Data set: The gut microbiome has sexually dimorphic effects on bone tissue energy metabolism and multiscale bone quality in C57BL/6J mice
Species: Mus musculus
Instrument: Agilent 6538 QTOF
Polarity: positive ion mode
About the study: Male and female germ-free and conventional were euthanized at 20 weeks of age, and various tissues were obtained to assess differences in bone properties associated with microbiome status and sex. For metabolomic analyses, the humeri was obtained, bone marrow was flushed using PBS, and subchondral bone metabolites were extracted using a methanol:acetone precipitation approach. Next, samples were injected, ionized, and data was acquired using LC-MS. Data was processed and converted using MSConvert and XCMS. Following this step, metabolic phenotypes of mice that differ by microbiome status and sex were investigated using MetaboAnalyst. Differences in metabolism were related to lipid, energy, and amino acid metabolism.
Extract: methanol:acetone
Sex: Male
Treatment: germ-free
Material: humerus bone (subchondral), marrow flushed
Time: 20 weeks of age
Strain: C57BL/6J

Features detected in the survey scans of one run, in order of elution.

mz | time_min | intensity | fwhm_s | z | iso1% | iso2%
140.915 | 13.67 | 1.2e3 | 11 | - | - | -
102.123 | 13.67 | 1.2e3 | 27 | - | - | -
143.995 | 13.72 | 2.1e3 | 26 | - | - | -
105.940 | 13.72 | 1.3e3 | 38 | - | - | -
158.972 | 13.72 | 1.1e3 | 10 | - | - | -
123.007 | 13.72 | 9.2e2 | 12 | - | - | -
124.963 | 13.74 | 3.9e3 | 93 | - | - | -
652.157 | 13.74 | 3.9e3 | 5 | - | - | -
546.303 | 13.74 | 2.6e3 | 8 | - | - | -
547.295 | 13.74 | 2.1e3 | 8 | - | - | -
111.940 | 13.74 | 1.6e3 | 16 | - | - | -
120.078 | 13.74 | 1.5e3 | 27 | - | - | -
547.466 | 13.74 | 1.5e3 | 7 | - | - | -
139.104 | 13.74 | 1.3e3 | 12 | - | - | -
651.961 | 13.76 | 2.3e3 | 12 | - | - | -
305.154 | 13.76 | 2.1e3 | 11 | - | - | -
102.127 | 13.76 | 1.4e3 | 19 | - | - | -
113.935 | 13.76 | 1.1e3 | 8 | - | - | -
650.772 | 13.78 | 2.3e3 | 10 | - | - | -
164.925 | 13.78 | 1.5e3 | 50 | - | - | -
201.883 | 13.78 | 1.2e3 | 25 | - | - | -
245.095 | 13.78 | 9.9e2 | 11 | - | - | -
204.884 | 13.81 | 1.3e3 | 25 | - | - | -
295.188 | 13.81 | 1.2e3 | 29 | - | - | -
215.083 | 13.81 | 8.4e2 | 16 | - | - | -
134.093 | 13.83 | 1.6e3 | 176 | - | - | -
554.470 | 13.85 | 3.0e3 | 7 | - | - | -
132.063 | 13.85 | 1.8e3 | 44 | - | - | -
166.128 | 13.85 | 1.7e3 | 19 | - | - | -
554.298 | 13.87 | 2.6e3 | 10 | 2 | 91 | -
120.968 | 13.87 | 2.1e3 | 10 | - | - | -
126.961 | 13.87 | 1.7e3 | 23 | - | - | -
124.012 | 13.87 | 1.4e3 | 12 | - | - | -
353.263 | 13.90 | 2.0e3 | 14 | - | - | -
102.053 | 13.92 | 1.5e3 | 14 | - | - | -
243.936 | 13.92 | 1.0e3 | 37 | - | - | -
288.918 | 13.94 | 1.8e3 | 16 | - | - | -
262.918 | 13.94 | 1.3e3 | 25 | - | - | -
239.234 | 13.94 | 8.9e2 | 14 | - | - | -
198.909 | 13.96 | 1.5e3 | 31 | - | - | -
